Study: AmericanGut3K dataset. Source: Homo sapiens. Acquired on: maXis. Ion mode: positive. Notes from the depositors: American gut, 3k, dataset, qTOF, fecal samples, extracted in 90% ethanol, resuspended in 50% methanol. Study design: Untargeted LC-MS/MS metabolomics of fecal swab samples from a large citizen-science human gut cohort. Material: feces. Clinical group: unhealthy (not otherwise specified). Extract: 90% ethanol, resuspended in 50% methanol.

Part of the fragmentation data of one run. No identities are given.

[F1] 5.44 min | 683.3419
strong (>30%): 357.1480 371.1598
medium (5-30%): 80.0539 146.0893 147.0588 170.0355 177.1096 201.1858 229.1384 332.2155 343.1399 343.1729 353.1736 357.1116 358.1587 389.1732 417.5005 465.2955 663.4067 664.3980 671.8420 681.4744

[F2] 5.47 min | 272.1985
strong (>30%): 272.1992
medium (5-30%): 159.0660 172.0739
weak (<5%): 130.0634 160.0700 168.0777 173.0816 184.0762 185.0768 186.0890 270.1831

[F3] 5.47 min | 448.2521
strong (>30%): 419.1758 448.2484
medium (5-30%): 119.0809 132.0086 161.1225 192.0768 208.9959 218.9972 311.2571 365.1481 383.1575 385.2051 401.1663 421.1200 422.1372 423.1715 424.1930 425.6631 426.1391 437.1853 444.1469 445.1477

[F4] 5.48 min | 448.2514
strong (>30%): 448.2505
medium (5-30%): 116.0723 117.0657 132.0111 189.0334 202.1567 221.1408 245.0495 259.9922 364.3114 365.1416 381.0935 403.1847 419.1757 421.1399 421.1855 425.1453 426.1405 437.1856 442.1920 444.1549 445.1672

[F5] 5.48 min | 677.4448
strong (>30%): 677.4464
medium (5-30%): 133.0822 179.1011 199.1229 236.1159 335.1642 349.1814 351.1866 353.3083 357.1419 363.2491 367.1555 367.1808 369.1411 371.1601 402.8323 431.9307 478.2848 566.6085 622.3648 625.2996 668.3676

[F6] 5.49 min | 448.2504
strong (>30%): 448.2536
medium (5-30%): 132.0135 133.0998 169.0298 311.2556 365.1477 377.2218 383.0977 401.1633 402.1756 419.1784 426.1552 427.1443 428.1967 437.1809 442.1974 444.1193 444.1481
weak (<5%): 117.0660 129.0685 330.0119 421.1668

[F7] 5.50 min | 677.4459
strong (>30%): 677.4472
medium (5-30%): 133.0825 155.0076 191.1903 199.1237 211.1367 223.8060 227.1228 327.1989 330.2145 335.1719 349.1798 350.1818 353.1744 367.1851 380.2007 397.2268 414.1948 521.0076 539.3318 645.9791 653.0384

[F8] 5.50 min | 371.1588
strong (>30%): 371.1584
medium (5-30%): 84.0795 117.0705 167.1094 185.0243 208.2213 229.9151 244.1756 273.1200 335.3020 345.1933 346.2048 348.2038 351.7073 352.2375 369.1497 369.1904

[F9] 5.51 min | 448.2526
strong (>30%): 419.1784 448.2503
medium (5-30%): 91.0518 119.9798 121.1000 126.0367 131.0899 132.0119 146.0882 152.0627 203.0493 240.9827 278.9529 365.1518 401.1584 402.2472 426.1383 428.1725 442.1908 444.1465 444.1922 445.1805

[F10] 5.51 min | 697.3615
strong (>30%): 357.1460 371.1628
medium (5-30%): 75.0892 166.0871 177.1190 203.1360 207.0687 265.1692 315.1845 353.1748 371.1162 372.1610 373.1731 373.2660 405.1651 408.2000 453.2664 528.3173 574.7032 580.7120 655.3096 666.8149

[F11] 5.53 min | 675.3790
strong (>30%): 115.0567 131.0686 151.0723 162.0694 168.1017 177.1134 259.8306 335.1634 349.1754 459.7455 604.4358 616.3619 617.3908 672.4976 673.7957 675.3813
medium (5-30%): 103.0412 175.0936 311.1949 556.8466 625.8710 669.8842

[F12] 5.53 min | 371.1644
strong (>30%): 371.1595
medium (5-30%): 86.0938 119.0801 131.0725 147.0752 161.1296 200.0743 213.2391 221.1115 225.0839 260.0699 261.0878 264.9984 270.1289 277.2585 328.1857 329.1944 346.2241 347.2138 348.6959 369.2590 369.3545

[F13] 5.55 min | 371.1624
strong (>30%): 371.1614
medium (5-30%): 95.0814 129.0561 151.0173 161.0099 223.9279 234.1292 237.1972 298.1927 298.2580 303.1593 309.2370 310.9897 322.1564 328.2059 335.3008 346.1704 346.1967 346.2270 358.8098 369.2607 369.3169

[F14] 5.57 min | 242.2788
strong (>30%): 85.0999 125.1142 230.9380 232.1354

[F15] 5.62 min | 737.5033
strong (>30%): 737.5035
weak (<5%): 79.0580 86.0970 89.0622 106.0869 121.0649 122.0614 127.0770 133.0840 175.0964 177.1118 227.1804 259.0467 267.7601 379.8934 451.2881 457.0065 491.0489 519.2527 695.3502 715.1519 734.5559

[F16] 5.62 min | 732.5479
strong (>30%): 117.0892 131.0688 715.5236 732.5516
medium (5-30%): 103.0740 147.1134 171.0972 175.1303 176.1282 177.1104 189.1088 233.1711 247.1648 353.2110 421.2852 425.3040 449.3776 561.2940 563.9186 614.6613 716.5145 730.4782

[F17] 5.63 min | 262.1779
strong (>30%): 244.1674 262.1792
medium (5-30%): 214.1224 229.1472 230.1460 245.1701
weak (<5%): 119.0857 131.0415 141.0697 146.0549 156.9156 158.0567 159.0762 172.0685 186.0918 186.1206 188.1073 198.0914 215.1239 216.1459 241.0964 246.1761

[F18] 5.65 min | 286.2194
strong (>30%): 97.0637 159.0661 160.0706 172.0756 173.0828 222.9902 270.2817 284.2043
medium (5-30%): 83.0851 120.0792 127.1083 135.0979 186.0888 200.1044 240.2664 268.3042

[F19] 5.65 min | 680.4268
strong (>30%): 680.4270
medium (5-30%): 87.0452 89.0571 133.0841 149.0097 181.1373 209.1113 227.1981 260.1646 291.2284 295.6961 350.1877 353.3027 479.2611 536.2892 569.3115 580.0112 656.7156 672.8845 673.7278 677.4549 678.7292

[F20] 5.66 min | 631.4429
strong (>30%): 199.1683
medium (5-30%): 177.1106 200.1717 613.4202 625.3804
weak (<5%): 87.0427 89.0578 98.0673 132.1033 133.0857 168.1079 175.0988 197.0260 201.1741 231.1182 254.1377 273.1567 306.1060 528.6530 616.4220 625.0561 626.0199

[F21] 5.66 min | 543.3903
strong (>30%): 199.1677
medium (5-30%): 89.0579 107.0828 200.1728 525.3655
weak (<5%): 88.9311 94.1307 123.0751 133.0853 159.0594 215.1623 221.1350 234.9534 251.1606 265.1672 272.1890 299.2226 451.2000 488.7299 499.1775 526.3443 541.3751

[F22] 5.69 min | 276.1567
strong (>30%): 276.1582
medium (5-30%): 147.0414 154.0656 165.0514 186.0908 260.1296 261.1274 274.2638
weak (<5%): 117.0725 160.1120 189.1637 202.1200 203.1063 203.1253 246.1097 262.1307

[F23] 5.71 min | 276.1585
strong (>30%): 276.1562
medium (5-30%): 93.0685 103.0189 112.8785 147.0404 160.0708 165.0514 188.0642 220.0958 256.2591 260.1302 261.1343 262.1301 274.2752
weak (<5%): 85.0643 171.0231 186.0910 189.0790 203.1164 219.0838 221.2275

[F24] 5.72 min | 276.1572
strong (>30%): 276.1574
medium (5-30%): 149.0203 167.0322 171.0311 177.1231 202.1202 203.1289 212.2363 217.0935 221.0977 222.1152 232.1164 260.1265 261.1270 268.0209 274.2713

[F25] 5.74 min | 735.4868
strong (>30%): 735.4869
medium (5-30%): 85.0989 87.0449 115.0803 135.1207 155.0960 166.0884 177.1112 228.0636 371.1632 389.1965 443.2850 495.2385 512.3353 579.3077 607.9940 657.3803 727.1393 731.3953 732.5502 733.3610 733.5669

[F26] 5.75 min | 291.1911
strong (>30%): 291.1892
medium (5-30%): 85.1005 131.0822 156.1015 191.1048 215.1190 233.1456 249.1815 250.1871 261.1309
weak (<5%): 161.0968 209.1519 219.2127 228.1357 229.1979 232.1763 248.2042 253.2722 275.2570

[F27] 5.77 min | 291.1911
strong (>30%): 291.1916
medium (5-30%): 90.0620 119.0447 219.1177 249.1783 262.1742 271.2749
weak (<5%): 99.1126 141.1656 163.0789 218.8699 233.1584 261.2197

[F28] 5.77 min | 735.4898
strong (>30%): 89.0602 385.1761 735.4885
medium (5-30%): 82.0583 117.0880 161.1010 183.0181 189.0488 275.9327 311.1268 349.1594 358.2664 405.2066 408.2017 431.9692 440.2479 677.3638 688.4378 731.5500 732.5556 733.3575 733.4051

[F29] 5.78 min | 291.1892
strong (>30%): 291.1905
medium (5-30%): 89.0579 93.0694 124.0836 151.0398 249.1826 250.7953
weak (<5%): 135.0256 217.1199 219.1742 253.2701

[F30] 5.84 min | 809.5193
strong (>30%): 809.5194
medium (5-30%): 105.0789 131.0665 132.0717 133.0831 165.0925 177.1360 371.1692 385.1712 571.3253 591.3600 684.4010 723.4381 737.5058 738.5179 767.0109 805.5792 806.5050 806.5540 807.0009 807.1610 807.4658

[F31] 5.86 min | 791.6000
strong (>30%): 117.0883 131.0651 291.2202 679.2286 693.4673
medium (5-30%): 89.0602 125.0605 133.0913 175.0931 175.1325 239.1787 247.1500 247.1986 289.7470 301.2016 324.6883 369.0788 372.1786 383.7554 727.8807 761.8190 774.5670

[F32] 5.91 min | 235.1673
strong (>30%): 235.1685
medium (5-30%): 179.1065
weak (<5%): 111.0760 123.0410 149.1318 159.0829 163.0716 180.1116 219.1274 220.1380 223.8413 230.0899

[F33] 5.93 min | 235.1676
strong (>30%): 235.1669
medium (5-30%): 179.1049
weak (<5%): 121.0958 124.0469 149.0952 175.0517 177.0891 177.1617 180.1103 191.1047

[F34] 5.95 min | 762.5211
strong (>30%): 762.5193
medium (5-30%): 85.1012 89.0584 103.0376 124.0746 131.0696 133.0803 191.0967 210.1381 709.4683 760.9486
weak (<5%): 101.0607 121.0490 222.1422 223.1481 287.1005 295.6816 425.1583 561.2654 732.4124 742.0954 743.4577

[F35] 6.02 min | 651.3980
strong (>30%): 153.1259 171.1369 189.1460 293.1190 359.2773
medium (5-30%): 85.0270 89.0574 129.0508 133.0840 135.1129 147.0644 153.0516 154.1302 172.1376 177.1071 239.0852 257.0990 275.1139 294.1214 341.2729 361.2813 600.8920

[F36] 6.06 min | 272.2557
strong (>30%): 230.2462 272.2568
medium (5-30%): 77.0419 95.0821 97.0982 108.0822 118.0861 139.1459 171.1295 183.1318 187.0565 212.1991 217.1925 225.2172 226.2150 244.2115 248.0374 254.2471
weak (<5%): 254.2814

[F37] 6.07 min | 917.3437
strong (>30%): 577.1347
medium (5-30%): 149.0233 193.0497 578.1370 579.1268 905.1044 914.5909
weak (<5%): 121.0816 133.0884 134.0927 143.0869 159.1172 293.2064 341.0649 502.9867 577.7001 577.8518 799.8115 821.6165 825.5590 908.8689 915.5421

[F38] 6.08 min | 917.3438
strong (>30%): 577.1326 578.1438
medium (5-30%): 79.0553 149.0246 177.1116 275.1756 343.0732 385.0847 408.2264 434.3210 579.1422 644.0801 693.9013 720.9392 744.4266 820.5977 821.6139 825.5456 913.5289 914.5201 915.5026 915.5565

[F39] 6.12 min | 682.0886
strong (>30%): 89.0580 133.0821 680.0998
medium (5-30%): 80.0542 87.0420 121.0626 124.0799 127.1472 147.0790 177.1108 188.1026 199.1244 247.2030 254.1414 291.2299 385.1783 674.4151 678.7811 678.9454 679.4420 680.4311 682.0798

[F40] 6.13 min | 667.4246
strong (>30%): 89.0574 133.0832 177.1094 247.2022 291.2305 665.4262 665.7605
medium (5-30%): 87.0414 117.0897 121.0648 144.0728 155.0964 165.0857 166.0915 168.1107 175.0933 199.1258 333.7188 407.2033 451.2278 660.0842 664.4323

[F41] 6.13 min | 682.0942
strong (>30%): 89.0584 133.0846 177.1093 221.1339 247.2034 674.7597 679.4470 680.1053 680.4371
medium (5-30%): 127.1450 166.0898 175.0956 265.1642 291.2335 385.1750 407.2014 495.2483 673.4418 674.4310 675.0964 678.4476 678.7840

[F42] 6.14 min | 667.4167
strong (>30%): 89.0580 133.0829 177.1100 291.2290 665.4255 665.7554
medium (5-30%): 85.0998 87.0410 121.0629 127.1483 144.0738 165.0878 166.0891 221.1363 247.2000 248.2126 309.1881 333.2143 335.2596 658.4141 659.7533 664.4520

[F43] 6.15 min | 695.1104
strong (>30%): 89.0574 133.0838 177.1104 247.2038 693.1212 695.1074
medium (5-30%): 85.0989 87.0417 117.0897 124.0796 127.1467 146.0917 209.1154 221.1384 243.1542 291.2293 309.1909 407.1990 687.4519 688.1112 689.1037 693.4553

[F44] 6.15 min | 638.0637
strong (>30%): 89.0578 133.0845 177.1105 221.1360 291.2296 636.0760 636.4041 638.0586
medium (5-30%): 85.0987 87.0429 121.0634 124.0799 131.0686 165.0887 166.0889 199.1219 210.1153 232.1266 451.2229 630.3967 630.7301 631.0706

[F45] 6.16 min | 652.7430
strong (>30%): 89.0582 133.0838 177.1092 221.1352 291.2329 645.0718 650.7479 651.0831 652.7373
medium (5-30%): 85.0994 127.1476 146.0932 166.0876 188.1003 199.1236 232.1279 243.1466 247.2042 355.2286 451.2312 645.4045 645.7417

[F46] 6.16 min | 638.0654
strong (>30%): 89.0580 133.0835 177.1120 636.0745 636.4055 638.0588
medium (5-30%): 85.0997 87.0423 121.0637 144.0758 146.0928 155.0976 188.1015 210.1155 221.1365 247.2031 291.2285 333.2144 451.2265 630.3968 630.7315 631.0648

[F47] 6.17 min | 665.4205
strong (>30%): 89.0578 133.0841 177.1115 221.1379 291.2302 665.4244
medium (5-30%): 80.0530 85.0987 87.0426 121.0639 124.0794 131.0687 144.0744 155.0947 165.0905 243.1514 247.2053 451.2282 658.0914 659.7475 660.0798 663.7740

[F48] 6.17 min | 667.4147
strong (>30%): 89.0576 133.0833 144.0759 177.1098 247.2045 291.2303 665.4255 665.7575 667.4103
medium (5-30%): 85.0997 87.0422 121.0629 124.0776 127.1466 221.1349 265.1612 407.2025 451.2321 659.7460 660.0840 660.4137 664.1040

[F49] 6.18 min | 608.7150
strong (>30%): 89.0580 133.0836 177.1105 221.1380 606.7236 608.7079
medium (5-30%): 85.0996 87.0421 121.0620 127.1459 144.0754 155.0975 165.0882 166.0892 188.1012 199.1237 247.2041 291.2311 451.2274 601.0430 601.3799 607.0535

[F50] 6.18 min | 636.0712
strong (>30%): 89.0583 133.0837 177.1102 221.1372 291.2308 636.0762
medium (5-30%): 85.0989 87.0427 102.0651 121.0625 144.0767 146.0941 165.0885 188.1027 199.1240 232.1283 243.1479 247.2055 407.2006 495.2565 630.3972 630.7302

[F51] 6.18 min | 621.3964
strong (>30%): 89.0573 124.0784 133.0839 177.1095 221.1357 247.2047 291.2305 393.9689 540.0054 621.3986
medium (5-30%): 85.0998 87.0423 121.0623 146.0917 188.1026 210.1147 245.9345 331.9497 477.9875 558.0163 615.7209 616.0554

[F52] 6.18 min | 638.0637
strong (>30%): 89.0579 133.0842 177.1101 247.2031 636.0714 636.4078 638.0582
medium (5-30%): 85.0994 87.0419 102.0646 121.0631 127.1463 144.0759 166.0884 209.1149 210.1145 221.1367 232.1296 291.2296 630.3987 630.7285 632.7155

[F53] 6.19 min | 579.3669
strong (>30%): 85.0996 89.0581 133.0837 177.1096
medium (5-30%): 87.0423 121.0635 124.0796 127.1454 146.0928 155.0968 166.0874 188.1010 199.1244 221.1371 232.1274 247.2034 254.1406 291.2288 571.6931 572.0254 577.3676 577.7057

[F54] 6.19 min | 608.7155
strong (>30%): 89.0581 133.0837 177.1103 291.2305 607.0587 608.7068
medium (5-30%): 85.0988 87.0425 121.0637 124.0791 127.1469 144.0747 165.0892 166.0881 175.0944 199.1220 221.1364 232.1284 247.2033 451.2301 601.0438 606.7186

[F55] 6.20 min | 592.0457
strong (>30%): 85.0993 89.0579 121.0630 133.0840 177.1102
medium (5-30%): 87.0424 124.0792 127.1457 155.0974 165.0889 188.1005 199.1240 210.1168 221.1368 232.1292 247.2043 291.2298 292.2344 333.2108 451.2293 586.7031 592.0424

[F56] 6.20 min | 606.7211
strong (>30%): 89.0580 133.0835 177.1097 247.2042 606.7195
medium (5-30%): 85.0998 87.0422 102.0661 121.0622 124.0785 127.1472 155.0958 165.0881 166.0902 188.1014 221.1359 243.1490 265.1617 291.2305 407.2036 601.3805 603.0320

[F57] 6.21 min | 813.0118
strong (>30%): 810.5367 811.0350 813.0129
medium (5-30%): 87.0427 89.0580 133.0836 177.1101 221.1372 247.2032 265.1635 291.2290 802.0140 802.5269
weak (<5%): 85.0994 121.0615 165.0876 175.0939 248.2073 335.2530 407.1990 804.4999 805.0007

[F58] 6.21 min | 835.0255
strong (>30%): 133.0845 832.5468 833.0520 835.0273
medium (5-30%): 85.0995 89.0578 121.0637 124.0790 134.0878 144.0751 155.0987 177.1098 221.1359 247.2051 265.1623 291.2295 407.1982 451.2317 495.2525 824.0355 824.5359 827.0086

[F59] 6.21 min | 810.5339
strong (>30%): 89.0581 133.0836 247.2043 810.5341
medium (5-30%): 85.0999 87.0408 117.0877 121.0620 131.0670 144.0749 155.0961 165.0890 166.0886 177.1096 188.1006 221.1348 291.2308 451.2274 802.0314 802.5234 803.0231 804.5034

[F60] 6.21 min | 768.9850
strong (>30%): 89.0581 133.0840 766.5087 767.0082 768.9848
medium (5-30%): 85.0994 87.0417 131.0694 155.0963 165.0909 177.1093 178.1131 221.1365 247.2047 265.1656 291.2305 407.1989 451.2294 757.9955 758.4980 760.4772 760.9741

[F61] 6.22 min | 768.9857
strong (>30%): 133.0836 766.5090 767.0109 768.9861
medium (5-30%): 85.0999 87.0416 89.0581 131.0685 177.1104 221.1366 243.1508 247.2058 265.1639 291.2290 757.9919 758.4990 760.4767
weak (<5%): 117.0904 124.0785 175.0947 760.9846 761.4715

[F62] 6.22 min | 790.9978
strong (>30%): 89.0580 133.0848 788.5223 789.0245 790.9994
medium (5-30%): 85.0993 87.0427 117.0896 121.0626 131.0698 147.0780 177.1101 221.1357 243.1522 247.2042 248.2060 291.2289 292.2328 451.2283 780.0113 780.5144 782.9900

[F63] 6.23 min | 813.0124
strong (>30%): 89.0579 133.0842 810.5346 811.0370 813.0112
medium (5-30%): 85.1007 87.0424 121.0624 131.0680 144.0741 165.0896 175.0941 177.1100 221.1382 247.2032 291.2302 451.2297 802.0278 802.5176 804.4957
weak (<5%): 199.1242 335.2520
